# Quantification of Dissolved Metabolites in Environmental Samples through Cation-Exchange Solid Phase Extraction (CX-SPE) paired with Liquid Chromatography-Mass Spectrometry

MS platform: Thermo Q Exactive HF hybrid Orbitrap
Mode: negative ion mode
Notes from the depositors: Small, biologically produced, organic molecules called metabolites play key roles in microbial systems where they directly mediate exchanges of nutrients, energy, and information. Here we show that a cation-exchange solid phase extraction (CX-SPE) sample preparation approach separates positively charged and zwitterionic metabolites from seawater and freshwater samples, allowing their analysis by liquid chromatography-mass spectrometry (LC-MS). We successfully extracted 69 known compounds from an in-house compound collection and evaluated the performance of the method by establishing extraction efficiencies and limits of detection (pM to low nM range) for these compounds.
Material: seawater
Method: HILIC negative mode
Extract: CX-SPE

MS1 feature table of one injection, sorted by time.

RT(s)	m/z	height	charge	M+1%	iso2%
538	167.053	1.2e5	-	-	-
538	123.970	6.4e4	-	-	-
540	377.984	4.8e4	-	-	-
540	188.101	4.1e4	-	-	-
540	204.913	4.0e4	-	-	-
542	61.002	2.7e5	-	-	-
542	78.966	2.4e5	-	-	-
542	176.997	4.9e4	-	-	-
542	259.937	4.5e4	-	-	-
542	230.013	3.7e4	-	-	-
543	127.076	1.2e5	-	-	-
544	180.066	4.2e4	-	-	-
545	156.056	6.0e4	-	-	-
545	94.004	4.3e4	-	-	-
545	107.037	4.1e4	-	-	-
546	150.067	3.3e5	-	-	-
546	66.009	3.1e5	-	-	-
546	122.035	2.6e5	-	-	-
546	65.997	2.5e5	-	-	-
546	111.055	2.5e5	-	-	-
546	162.067	2.1e5	-	-	-
546	177.078	1.7e5	-	-	-
546	108.019	1.6e5	-	-	-
546	121.040	1.4e5	-	-	-
546	108.056	1.4e5	-	-	-
546	125.035	1.3e5	-	-	-
546	190.073	1.2e5	-	-	-
546	161.046	1.2e5	-	-	-
546	202.073	1.0e5	-	-	-
546	69.008	1.0e5	-	-	-
546	161.083	9.7e4	-	-	-
546	165.078	9.6e4	-	-	-
546	84.019	8.2e4	-	-	-
546	140.046	7.8e4	-	-	-
546	104.025	7.6e4	-	-	-
546	139.051	7.6e4	-	-	-
546	204.089	7.4e4	-	-	-
546	123.019	7.4e4	-	-	-
546	148.062	5.9e4	-	-	-
546	137.046	5.8e4	-	-	-
546	151.051	5.5e4	-	-	-
546	151.062	5.4e4	-	-	-
546	243.100	5.2e4	-	-	-
546	176.083	5.1e4	-	-	-
546	188.057	4.8e4	-	-	-
546	117.045	4.7e4	-	-	-
546	211.074	4.6e4	-	-	-
546	230.105	3.8e4	-	-	-
546	171.102	3.7e4	-	-	-
546	166.022	4.9e4	-	-	-
548	110.024	9.1e4	-	-	-
549	167.053	1.4e5	-	-	-
549	366.887	4.4e4	-	-	-
549	145.983	4.1e4	-	-	-
549	116.071	3.9e4	-	-	-
550	288.910	1.9e5	-	-	-
550	98.966	7.3e4	-	-	-
550	136.862	4.5e4	-	-	-
551	122.035	2.3e5	-	-	-
551	196.065	1.5e5	-	-	-
551	90.009	1.5e5	-	-	-
551	93.008	1.3e5	-	-	-
551	169.834	1.0e5	-	-	-
551	134.864	8.7e4	-	-	-
551	76.987	8.5e4	-	-	-
551	94.924	8.1e4	-	-	-
551	167.836	6.0e4	-	-	-
551	76.003	5.8e4	-	-	-
551	155.036	4.9e4	-	-	-
551	159.030	4.6e4	-	-	-
551	264.006	4.4e4	-	-	-
551	94.997	3.9e4	-	-	-
551	211.931	3.9e4	-	-	-
552	96.969	1.8e5	-	-	-
552	210.060	1.8e5	-	-	-
552	224.013	1.6e5	-	-	-
552	141.001	1.5e5	-	-	-
552	135.029	1.4e5	-	-	-
552	209.934	1.3e5	-	-	-
552	257.940	1.3e5	-	-	-
552	132.867	1.3e5	-	-	-
552	134.072	1.1e5	-	-	-
552	92.927	1.0e5	-	-	-
552	287.912	9.6e4	-	-	-
552	160.051	7.8e4	-	-	-
552	61.998	7.5e4	-	-	-
552	268.902	6.5e4	-	-	-
552	227.323	5.7e4	-	-	-
552	171.831	5.3e4	-	-	-
552	134.894	4.8e4	-	-	-
552	200.057	4.5e4	-	-	-
552	93.017	4.3e4	-	-	-
552	205.073	3.8e4	-	-	-
553	61.001	2.4e5	-	-	-
553	93.044	7.1e4	-	-	-
553	364.890	6.9e4	-	-	-
553	226.010	6.5e4	-	-	-
554	61.003	5.2e4	-	-	-
555	122.072	4.9e4	-	-	-
556	110.043	5.8e4	-	-	-
556	142.040	5.3e4	-	-	-
556	74.961	5.0e4	-	-	-
559	121.099	1.7e5	-	-	-
559	125.899	7.3e4	-	-	-
560	132.029	9.4e4	-	-	-
560	229.072	4.1e4	-	-	-
561	114.055	7.1e4	-	-	-
561	135.019	4.3e4	-	-	-
561	258.922	4.1e4	-	-	-
562	120.093	5.0e4	-	-	-
562	107.037	4.3e4	-	-	-
563	212.018	6.9e4	-	-	-
563	94.963	5.8e4	-	-	-
563	173.035	4.0e4	-	-	-
563	233.155	3.9e4	-	-	-
564	227.322	5.3e4	-	-	-
564	95.984	4.3e4	-	-	-
566	212.131	6.1e4	-	-	-
566	104.024	5.5e4	-	-	-
566	142.014	4.7e4	-	-	-
567	162.030	3.9e4	-	-	-
568	166.022	6.5e4	-	-	-
568	61.027	5.5e4	-	-	-
569	143.034	2.3e5	-	-	-
569	99.044	7.1e4	-	-	-
571	179.035	2.0e5	-	-	-
571	135.044	1.0e5	-	-	-
572	96.984	2.3e5	-	-	-
572	140.071	1.7e5	-	-	-
572	157.012	4.9e4	-	-	-
572	257.240	4.0e4	-	-	-
574	61.001	2.1e5	-	-	-
575	160.038	4.2e4	-	-	-
577	242.104	3.7e4	-	-	-
578	114.935	1.5e5	-	-	-
578	76.987	4.6e4	-	-	-
578	151.051	4.2e4	-	-	-
579	167.053	9.7e4	-	-	-
581	61.018	7.2e4	-	-	-
583	118.014	8.1e4	-	-	-
584	61.017	1.4e5	-	-	-
584	167.053	1.2e5	-	-	-
585	66.009	1.9e5	-	-	-
585	108.019	1.2e5	-	-	-
586	138.981	4.0e4	-	-	-
586	171.102	3.8e4	-	-	-
587	127.025	9.5e4	-	-	-
588	94.997	5.5e4	-	-	-
589	114.935	1.4e5	-	-	-
590	215.010	5.4e4	-	-	-
591	78.973	4.9e4	-	-	-
592	61.027	5.6e4	-	-	-
592	108.045	5.1e4	-	-	-
592	229.072	4.5e4	-	-	-
593	87.044	1.8e5	-	-	-
593	214.082	1.6e5	-	-	-
593	156.951	3.8e4	-	-	-
594	152.035	4.4e4	-	-	-
595	61.116	1.9e5	-	-	-
595	87.019	1.7e5	-	-	-
596	94.962	5.2e4	-	-	-
596	212.878	5.1e4	-	-	-
596	204.913	4.4e4	-	-	-
597	84.027	4.5e4	-	-	-
598	122.035	1.4e5	-	-	-
599	61.009	4.1e4	-	-	-
600	272.019	1.7e5	-	-	-
600	114.935	1.3e5	-	-	-
601	259.937	5.7e4	-	-	-
601	61.010	4.7e4	-	-	-
602	78.966	2.4e5	-	-	-
602	176.994	2.4e5	2	22	-
602	93.008	1.3e5	-	-	-
602	119.024	8.7e4	-	-	-
602	283.639	6.9e4	-	-	-
602	212.018	6.5e4	-	-	-
602	94.963	5.6e4	-	-	-
602	158.035	4.6e4	-	-	-
602	79.029	4.6e4	-	-	-
602	176.083	4.6e4	-	-	-
604	94.997	5.7e4	-	-	-
604	92.927	3.9e4	-	-	-
605	227.326	4.5e4	-	-	-
606	173.082	2.2e5	-	-	-
606	118.050	2.1e5	-	-	-
606	215.056	5.8e4	-	-	-
606	288.059	3.9e4	-	-	-
607	251.996	4.4e4	-	-	-
607	258.922	4.2e4	-	-	-
610	61.001	2.6e5	-	-	-
610	61.006	4.5e4	-	-	-
611	61.017	1.2e5	-	-	-
612	61.036	7.8e4	-	-	-
613	207.030	5.0e4	-	-	-
613	234.933	4.2e4	-	-	-
614	339.121	6.7e4	-	-	-
614	104.024	5.1e4	-	-	-
614	188.094	4.6e4	-	-	-
614	142.040	4.1e4	-	-	-
614	94.040	4.1e4	-	-	-
